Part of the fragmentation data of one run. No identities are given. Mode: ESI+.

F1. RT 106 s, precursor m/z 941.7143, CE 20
| 质荷比 | 相对强度 |
| ----- | ----- |
| 206.0477 | 38 |
| 223.0744 | 77 |
| 224.0768 | 12 |
| 411.0877 | 23 |
| 428.1165 | 100 |
| 429.1187 | 26 |
| 430.1121 | 10 |
| 633.1599 | 63 |
| 633.6639 | 11 |
| 634.1569 | 21 |
| 635.1619 | 9 |
| 838.2029 | 11 |

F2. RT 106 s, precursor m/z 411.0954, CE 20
| 质荷比 | 相对强度 |
| ----- | ----- |
| 206.0487 | 100 |
| 223.0742 | 71 |

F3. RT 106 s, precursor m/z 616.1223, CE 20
| 质荷比 | 相对强度 |
| ----- | ----- |
| 223.0755 | 100 |
| 281.2462 | 63 |
| 299.2586 | 69 |

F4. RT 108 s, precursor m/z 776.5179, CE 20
| 质荷比 | 相对强度 |
| ----- | ----- |
| 114.0666 | 23 |
| 229.1422 | 18 |
| 315.2144 | 29 |
| 371.0997 | 67 |
| 372.1019 | 22 |
| 373.0980 | 18 |
| 445.1224 | 26 |
| 485.3120 | 34 |
| 513.3465 | 24 |
| 741.4800 | 61 |
| 742.4778 | 19 |
| 776.5177 | 100 |

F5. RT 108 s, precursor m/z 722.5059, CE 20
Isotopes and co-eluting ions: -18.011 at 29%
| 质荷比 | 相对强度 |
| ----- | ----- |
| 607.3912 | 16 |
| 608.3970 | 7 |
| 663.4547 | 100 |
| 664.4565 | 48 |
| 665.4589 | 11 |
| 685.4163 | 8 |
| 720.4556 | 9 |
| 722.5093 | 10 |

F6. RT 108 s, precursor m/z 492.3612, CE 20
| 质荷比 | 相对强度 |
| ----- | ----- |
| 89.0594 | 17 |
| 101.0958 | 16 |
| 159.1388 | 11 |
| 361.1938 | 36 |
| 362.1928 | 11 |
| 417.2557 | 50 |
| 418.2560 | 20 |
| 473.3191 | 100 |
| 474.3225 | 40 |
| 483.8532 | 13 |

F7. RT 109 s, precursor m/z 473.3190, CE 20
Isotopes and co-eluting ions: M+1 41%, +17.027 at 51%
| 质荷比 | 相对强度 |
| ----- | ----- |
| 89.0599 | 30 |
| 361.1934 | 100 |
| 417.2551 | 66 |
| 457.2819 | 81 |
| 473.3158 | 73 |

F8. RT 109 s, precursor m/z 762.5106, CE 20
| 质荷比 | 相对强度 |
| ----- | ----- |
| 89.0600 | 23 |
| 102.1278 | 45 |
| 159.1394 | 22 |
| 471.2927 | 21 |
| 660.4727 | 27 |
| 660.9718 | 27 |
| 727.4639 | 60 |
| 728.4620 | 24 |
| 745.4617 | 19 |
| 762.5056 | 100 |

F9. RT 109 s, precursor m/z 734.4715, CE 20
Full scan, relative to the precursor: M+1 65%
| 质荷比 | 相对强度 |
| ----- | ----- |
| 89.0600 | 21 |
| 103.0753 | 18 |
| 159.1375 | 20 |
| 229.1422 | 22 |
| 443.2672 | 20 |
| 529.3878 | 19 |
| 631.4503 | 26 |
| 631.9563 | 20 |
| 699.4353 | 57 |
| 700.4312 | 25 |
| 732.5177 | 19 |
| 732.5491 | 24 |
| 734.4697 | 100 |

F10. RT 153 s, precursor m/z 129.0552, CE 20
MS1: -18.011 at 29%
| 质荷比 | 相对强度 |
| ----- | ----- |
| 86.0964 | 100 |

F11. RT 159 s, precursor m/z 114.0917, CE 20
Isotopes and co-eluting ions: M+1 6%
| 质荷比 | 相对强度 |
| ----- | ----- |
| 70.0652 | 26 |
| 114.0920 | 100 |

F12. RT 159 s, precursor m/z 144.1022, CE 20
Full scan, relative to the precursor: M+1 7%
| 质荷比 | 相对强度 |
| ----- | ----- |
| 69.0698 | 100 |

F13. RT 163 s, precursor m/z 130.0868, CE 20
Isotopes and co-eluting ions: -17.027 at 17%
| 质荷比 | 相对强度 |
| ----- | ----- |
| 86.0967 | 100 |

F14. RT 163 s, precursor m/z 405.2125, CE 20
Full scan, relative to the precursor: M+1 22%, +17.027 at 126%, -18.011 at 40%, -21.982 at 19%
| 质荷比 | 相对强度 |
| ----- | ----- |
| 201.1127 | 65 |
| 229.1425 | 100 |
| 257.1745 | 99 |
| 355.2632 | 85 |
| 373.1860 | 65 |
| 373.2748 | 52 |

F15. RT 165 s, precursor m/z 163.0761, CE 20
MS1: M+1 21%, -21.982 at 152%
| 质荷比 | 相对强度 |
| ----- | ----- |
| 107.0495 | 100 |

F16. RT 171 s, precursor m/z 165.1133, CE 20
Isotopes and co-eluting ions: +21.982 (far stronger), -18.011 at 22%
| 质荷比 | 相对强度 |
| ----- | ----- |
| 95.0860 | 100 |

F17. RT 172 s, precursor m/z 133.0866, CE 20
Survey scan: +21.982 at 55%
| 质荷比 | 相对强度 |
| ----- | ----- |
| 86.0962 | 100 |

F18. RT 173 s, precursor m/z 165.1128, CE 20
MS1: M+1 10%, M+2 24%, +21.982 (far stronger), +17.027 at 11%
| 质荷比 | 相对强度 |
| ----- | ----- |
| 79.0541 | 100 |

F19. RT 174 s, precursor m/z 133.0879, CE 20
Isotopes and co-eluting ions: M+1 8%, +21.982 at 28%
| 质荷比 | 相对强度 |
| ----- | ----- |
| 86.0963 | 100 |

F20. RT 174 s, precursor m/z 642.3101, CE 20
| 质荷比 | 相对强度 |
| ----- | ----- |
| 89.0590 | 51 |
| 103.0744 | 34 |
| 133.0874 | 34 |
| 147.1000 | 28 |
| 165.0921 | 37 |
| 250.9877 | 29 |
| 291.1812 | 20 |
| 439.2602 | 39 |
| 615.2949 | 45 |
| 642.3024 | 100 |

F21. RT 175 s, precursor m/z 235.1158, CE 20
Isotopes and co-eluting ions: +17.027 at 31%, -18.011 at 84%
| 质荷比 | 相对强度 |
| ----- | ----- |
| 69.0700 | 100 |
| 133.0858 | 96 |
| 201.1118 | 78 |

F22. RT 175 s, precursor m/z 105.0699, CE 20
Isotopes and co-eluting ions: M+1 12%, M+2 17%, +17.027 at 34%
| 质荷比 | 相对强度 |
| ----- | ----- |
| 105.0450 | 100 |
| 105.0712 | 98 |

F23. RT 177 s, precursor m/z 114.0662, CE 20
| 质荷比 | 相对强度 |
| ----- | ----- |
| 70.0654 | 100 |
| 79.0544 | 62 |
| 114.0669 | 51 |

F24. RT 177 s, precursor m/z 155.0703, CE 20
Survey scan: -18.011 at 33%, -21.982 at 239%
| 质荷比 | 相对强度 |
| ----- | ----- |
| 81.0695 | 30 |
| 84.0806 | 70 |
| 100.0756 | 46 |
| 109.0760 | 100 |
| 111.0444 | 37 |
| 111.0926 | 63 |
| 128.0711 | 60 |
| 130.0870 | 32 |

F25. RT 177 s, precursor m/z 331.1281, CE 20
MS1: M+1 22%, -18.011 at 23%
| 质荷比 | 相对强度 |
| ----- | ----- |
| 186.0915 | 100 |
| 283.1064 | 30 |
| 301.1188 | 33 |
| 313.1181 | 57 |

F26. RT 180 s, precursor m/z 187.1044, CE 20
| 质荷比 | 相对强度 |
| ----- | ----- |
| 67.0538 | 13 |
| 79.0543 | 20 |
| 81.0700 | 26 |
| 93.0695 | 5 |
| 95.0857 | 56 |
| 96.0887 | 5 |
| 97.0652 | 5 |
| 105.0702 | 12 |
| 109.0643 | 10 |
| 111.0428 | 4 |
| 123.0810 | 100 |
| 124.0847 | 7 |
| 127.0757 | 4 |
| 137.0606 | 6 |
| 141.0930 | 6 |
| 151.0768 | 23 |
| 155.0712 | 8 |
| 169.0861 | 8 |

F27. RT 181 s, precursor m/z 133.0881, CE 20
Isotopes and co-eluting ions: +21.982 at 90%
| 质荷比 | 相对强度 |
| ----- | ----- |
| 86.0961 | 100 |

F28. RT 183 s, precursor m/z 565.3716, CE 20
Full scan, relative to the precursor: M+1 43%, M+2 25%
| 质荷比 | 相对强度 |
| ----- | ----- |
| 173.0815 | 59 |
| 357.2778 | 100 |
| 358.2790 | 28 |
| 375.2888 | 27 |
| 565.3778 | 33 |

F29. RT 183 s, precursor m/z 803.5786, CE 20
| 质荷比 | 相对强度 |
| ----- | ----- |
| 87.0815 | 24 |
| 89.0596 | 100 |
| 101.0607 | 24 |
| 103.0749 | 56 |
| 131.1077 | 24 |
| 133.0862 | 66 |
| 147.1015 | 38 |
| 177.1117 | 30 |
| 191.1287 | 31 |
| 410.3260 | 27 |

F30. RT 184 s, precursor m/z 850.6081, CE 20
| 质荷比 | 相对强度 |
| ----- | ----- |
| 89.0602 | 29 |
| 103.0750 | 27 |
| 133.0862 | 27 |
| 147.1020 | 18 |
| 575.5057 | 100 |
| 576.5106 | 37 |
| 577.5198 | 45 |
| 835.5321 | 24 |

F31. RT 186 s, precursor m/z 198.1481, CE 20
| 质荷比 | 相对强度 |
| ----- | ----- |
| 115.0875 | 100 |

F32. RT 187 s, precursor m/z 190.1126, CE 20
| 质荷比 | 相对强度 |
| ----- | ----- |
| 81.0698 | 43 |
| 108.0480 | 12 |
| 109.0653 | 44 |
| 127.0780 | 14 |
| 128.1076 | 100 |
| 130.0659 | 38 |
| 137.0610 | 55 |
| 155.0712 | 50 |
| 173.0823 | 20 |

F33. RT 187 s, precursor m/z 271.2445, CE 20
| 质荷比 | 相对强度 |
| ----- | ----- |
| 69.0702 | 10 |
| 79.0531 | 12 |
| 81.0695 | 19 |
| 95.0855 | 52 |
| 105.0696 | 15 |
| 123.0809 | 100 |
| 141.0925 | 17 |
| 151.0763 | 38 |
| 169.0864 | 35 |
| 187.0970 | 24 |
| 255.1580 | 27 |

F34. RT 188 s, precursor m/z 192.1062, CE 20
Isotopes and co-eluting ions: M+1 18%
| 质荷比 | 相对强度 |
| ----- | ----- |
| 81.0695 | 17 |
| 89.0600 | 42 |
| 109.0646 | 32 |
| 128.1080 | 100 |
| 130.0654 | 14 |
| 133.0856 | 12 |
| 137.0604 | 33 |
| 155.0721 | 17 |
| 173.0803 | 14 |

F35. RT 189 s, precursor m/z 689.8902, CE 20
| 质荷比 | 相对强度 |
| ----- | ----- |
| 87.0430 | 28 |
| 89.0597 | 100 |
| 103.0752 | 73 |
| 133.0866 | 69 |
| 147.1024 | 48 |
| 177.1121 | 34 |
| 191.1263 | 34 |
| 301.1167 | 32 |

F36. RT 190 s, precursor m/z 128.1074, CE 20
| 质荷比 | 相对强度 |
| ----- | ----- |
| 100.0761 | 100 |

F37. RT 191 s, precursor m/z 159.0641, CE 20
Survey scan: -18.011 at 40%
| 质荷比 | 相对强度 |
| ----- | ----- |
| 84.0809 | 100 |
| 111.0914 | 50 |

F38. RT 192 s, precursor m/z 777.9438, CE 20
| 质荷比 | 相对强度 |
| ----- | ----- |
| 87.0809 | 21 |
| 89.0596 | 100 |
| 101.0961 | 23 |
| 103.0752 | 37 |
| 133.0869 | 57 |
| 145.1224 | 24 |
| 147.1021 | 23 |
| 161.1163 | 21 |
| 177.1116 | 32 |
| 191.1272 | 24 |

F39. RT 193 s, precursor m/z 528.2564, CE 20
| 质荷比 | 相对强度 |
| ----- | ----- |
| 260.1638 | 24 |
| 291.2060 | 100 |
| 317.1845 | 24 |
| 335.1935 | 80 |

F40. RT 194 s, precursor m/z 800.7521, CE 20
| 质荷比 | 相对强度 |
| ----- | ----- |
| 89.0602 | 100 |
| 101.0592 | 24 |
| 103.0757 | 39 |
| 133.0867 | 58 |
| 147.1018 | 29 |
| 177.1122 | 29 |
| 191.1282 | 30 |
| 410.3236 | 25 |

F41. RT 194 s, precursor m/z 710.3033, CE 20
| 质荷比 | 相对强度 |
| ----- | ----- |
| 89.0601 | 100 |
| 103.0751 | 66 |
| 133.0868 | 69 |
| 147.1012 | 45 |
| 177.1123 | 26 |
| 191.1282 | 30 |
| 315.1345 | 28 |

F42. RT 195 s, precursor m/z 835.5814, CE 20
| 质荷比 | 相对强度 |
| ----- | ----- |
| 87.0817 | 44 |
| 89.0598 | 100 |
| 101.0589 | 32 |
| 103.0755 | 48 |
| 133.0867 | 66 |
| 147.1023 | 44 |
| 177.1143 | 41 |
| 191.1295 | 30 |
| 575.5018 | 38 |
| 576.5119 | 32 |

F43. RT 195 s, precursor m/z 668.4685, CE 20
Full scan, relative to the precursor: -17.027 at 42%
| 质荷比 | 相对强度 |
| ----- | ----- |
| 89.0598 | 100 |
| 103.0753 | 53 |
| 133.0870 | 69 |
| 147.1042 | 36 |
| 177.1127 | 42 |

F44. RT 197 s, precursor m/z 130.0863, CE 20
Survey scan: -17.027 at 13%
| 质荷比 | 相对强度 |
| ----- | ----- |
| 86.0966 | 100 |

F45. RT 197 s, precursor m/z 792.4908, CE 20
| 质荷比 | 相对强度 |
| ----- | ----- |
| 89.0591 | 57 |
| 103.0754 | 21 |
| 115.1107 | 14 |
| 133.0858 | 31 |
| 145.1236 | 12 |
| 147.1024 | 20 |
| 191.1284 | 13 |
| 357.2784 | 32 |
| 358.2803 | 13 |
| 365.1589 | 58 |
| 366.1622 | 12 |
| 375.2914 | 15 |
| 400.1971 | 100 |
| 401.2000 | 27 |
| 410.3259 | 60 |
| 411.3282 | 24 |
| 792.4878 | 12 |

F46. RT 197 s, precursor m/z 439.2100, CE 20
| 质荷比 | 相对强度 |
| ----- | ----- |
| 204.1026 | 24 |
| 365.1856 | 100 |
| 366.1902 | 18 |

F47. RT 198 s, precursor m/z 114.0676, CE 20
| 质荷比 | 相对强度 |
| ----- | ----- |
| 70.0654 | 100 |
| 114.0667 | 87 |

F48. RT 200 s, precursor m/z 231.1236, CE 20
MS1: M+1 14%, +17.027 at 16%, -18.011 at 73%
| 质荷比 | 相对强度 |
| ----- | ----- |
| 91.0536 | 70 |
| 93.0705 | 84 |
| 177.0913 | 100 |
| 199.0954 | 77 |

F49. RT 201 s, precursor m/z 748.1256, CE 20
| 质荷比 | 相对强度 |
| ----- | ----- |
| 87.0798 | 21 |
| 89.0592 | 100 |
| 101.0603 | 21 |
| 101.0954 | 20 |
| 103.0761 | 53 |
| 115.1110 | 18 |
| 129.0919 | 19 |
| 133.0871 | 57 |
| 147.1019 | 52 |
| 191.1279 | 21 |
| 205.1432 | 25 |

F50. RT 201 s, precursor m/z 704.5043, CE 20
| 质荷比 | 相对强度 |
| ----- | ----- |
| 87.0803 | 22 |
| 89.0599 | 100 |
| 101.0961 | 30 |
| 103.0752 | 62 |
| 133.0864 | 64 |
| 147.1021 | 36 |
| 191.1279 | 31 |
| 315.1353 | 38 |

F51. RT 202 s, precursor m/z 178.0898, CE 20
| 质荷比 | 相对强度 |
| ----- | ----- |
| 114.0912 | 100 |

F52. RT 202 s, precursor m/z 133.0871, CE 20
| 质荷比 | 相对强度 |
| ----- | ----- |
| 86.0964 | 100 |

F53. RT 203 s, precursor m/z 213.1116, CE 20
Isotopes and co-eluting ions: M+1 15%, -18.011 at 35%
| 质荷比 | 相对强度 |
| ----- | ----- |
| 89.0598 | 63 |
| 177.0913 | 100 |

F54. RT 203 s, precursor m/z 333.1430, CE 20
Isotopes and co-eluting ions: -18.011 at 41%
| 质荷比 | 相对强度 |
| ----- | ----- |
| 315.1346 | 21 |
| 333.1442 | 100 |

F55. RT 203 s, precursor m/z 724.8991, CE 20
| 质荷比 | 相对强度 |
| ----- | ----- |
| 89.0597 | 100 |
| 103.0751 | 41 |
| 117.0928 | 17 |
| 133.0862 | 67 |
| 147.1017 | 33 |
| 191.1258 | 21 |
| 205.1429 | 17 |
| 333.1413 | 32 |

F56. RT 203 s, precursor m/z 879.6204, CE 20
| 质荷比 | 相对强度 |
| ----- | ----- |
| 89.0594 | 14 |
| 103.0767 | 12 |
| 133.0868 | 13 |
| 147.1015 | 9 |
| 191.1285 | 10 |
| 599.5048 | 36 |
| 600.5091 | 26 |
| 601.5176 | 34 |
| 602.5245 | 13 |
| 603.5369 | 100 |
| 604.5342 | 43 |
| 605.5444 | 23 |
| 863.5647 | 16 |

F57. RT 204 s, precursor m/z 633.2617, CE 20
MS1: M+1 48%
| 质荷比 | 相对强度 |
| ----- | ----- |
| 89.0604 | 24 |
| 299.1368 | 25 |
| 633.2551 | 100 |

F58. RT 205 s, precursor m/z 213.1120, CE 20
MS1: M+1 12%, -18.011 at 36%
| 质荷比 | 相对强度 |
| ----- | ----- |
| 89.0599 | 100 |
| 177.0901 | 85 |

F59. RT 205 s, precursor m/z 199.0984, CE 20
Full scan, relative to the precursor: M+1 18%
| 质荷比 | 相对强度 |
| ----- | ----- |
| 93.0694 | 100 |

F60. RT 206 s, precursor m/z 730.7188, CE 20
| 质荷比 | 相对强度 |
| ----- | ----- |
| 89.0598 | 100 |
| 101.0593 | 32 |
| 101.0968 | 31 |
| 103.0760 | 57 |
| 115.1131 | 26 |
| 133.0867 | 74 |
| 147.1018 | 47 |
| 177.1138 | 45 |
| 191.1279 | 33 |

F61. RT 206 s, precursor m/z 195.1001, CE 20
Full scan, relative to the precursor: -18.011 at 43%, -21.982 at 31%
| 质荷比 | 相对强度 |
| ----- | ----- |
| 89.0590 | 100 |

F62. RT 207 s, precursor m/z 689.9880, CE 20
| 质荷比 | 相对强度 |
| ----- | ----- |
| 89.0598 | 100 |
| 103.0761 | 36 |
| 133.0867 | 59 |
| 147.1026 | 41 |

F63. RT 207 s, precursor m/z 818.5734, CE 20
| 质荷比 | 相对强度 |
| ----- | ----- |
| 89.0596 | 100 |
| 103.0754 | 49 |
| 117.0902 | 27 |
| 133.0861 | 82 |
| 147.1024 | 54 |
| 191.1287 | 32 |

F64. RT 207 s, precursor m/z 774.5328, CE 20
| 质荷比 | 相对强度 |
| ----- | ----- |
| 89.0600 | 100 |
| 101.0607 | 21 |
| 101.0956 | 25 |
| 103.0747 | 51 |
| 115.1107 | 20 |
| 133.0875 | 48 |
| 147.1027 | 47 |
| 159.1378 | 20 |
| 191.1288 | 27 |

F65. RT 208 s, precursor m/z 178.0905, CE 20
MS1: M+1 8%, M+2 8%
| 质荷比 | 相对强度 |
| ----- | ----- |
| 71.0502 | 8 |
| 114.0919 | 100 |
| 115.0958 | 10 |
| 118.0658 | 7 |

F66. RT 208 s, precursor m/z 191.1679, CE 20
| 质荷比 | 相对强度 |
| ----- | ----- |
| 81.0699 | 52 |
| 109.0651 | 85 |
| 111.0448 | 27 |
| 127.0759 | 16 |
| 137.0599 | 100 |
| 155.0707 | 58 |
| 173.0824 | 36 |

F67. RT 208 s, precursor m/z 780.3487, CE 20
| 质荷比 | 相对强度 |
| ----- | ----- |
| 89.0597 | 100 |
| 103.0754 | 44 |
| 133.0872 | 58 |
| 147.1019 | 31 |
| 177.1125 | 32 |
| 191.1278 | 31 |
| 357.2758 | 25 |

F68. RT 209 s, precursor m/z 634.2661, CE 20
| 质荷比 | 相对强度 |
| ----- | ----- |
| 89.0601 | 51 |
| 634.2629 | 100 |

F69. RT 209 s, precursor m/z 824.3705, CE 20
| 质荷比 | 相对强度 |
| ----- | ----- |
| 89.0593 | 100 |
| 103.0752 | 57 |
| 133.0862 | 92 |
| 147.1024 | 44 |
| 191.1288 | 29 |
| 549.4891 | 53 |
| 550.4942 | 29 |

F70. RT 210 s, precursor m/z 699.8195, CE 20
| 质荷比 | 相对强度 |
| ----- | ----- |
| 89.0599 | 100 |
| 103.0750 | 61 |
| 133.0868 | 64 |
| 147.1015 | 50 |
| 191.1275 | 36 |

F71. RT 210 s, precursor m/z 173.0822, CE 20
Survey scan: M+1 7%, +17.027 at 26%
| 质荷比 | 相对强度 |
| ----- | ----- |
| 109.0653 | 100 |

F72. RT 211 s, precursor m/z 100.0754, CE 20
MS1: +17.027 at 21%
| 质荷比 | 相对强度 |
| ----- | ----- |
| 100.0759 | 100 |

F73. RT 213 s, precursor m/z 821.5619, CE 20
| 质荷比 | 相对强度 |
| ----- | ----- |
| 89.0594 | 91 |
| 101.0952 | 43 |
| 103.0749 | 72 |
| 117.0914 | 46 |
| 133.0863 | 100 |
| 177.1133 | 47 |
| 191.1279 | 39 |
| 205.1462 | 36 |

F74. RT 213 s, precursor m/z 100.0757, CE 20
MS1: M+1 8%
| 质荷比 | 相对强度 |
| ----- | ----- |
| 100.0758 | 100 |

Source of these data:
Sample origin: Homo sapiens
Instrument: Bruker Impact II QqTOF
Material: serum
Clinical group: compensated NAFLD-related cirrhosis
Method: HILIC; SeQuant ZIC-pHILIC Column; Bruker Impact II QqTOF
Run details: chromatography: HILIC; SeQuant ZIC-pHILIC Column
Data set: Cirrhosis-related metabolomics study
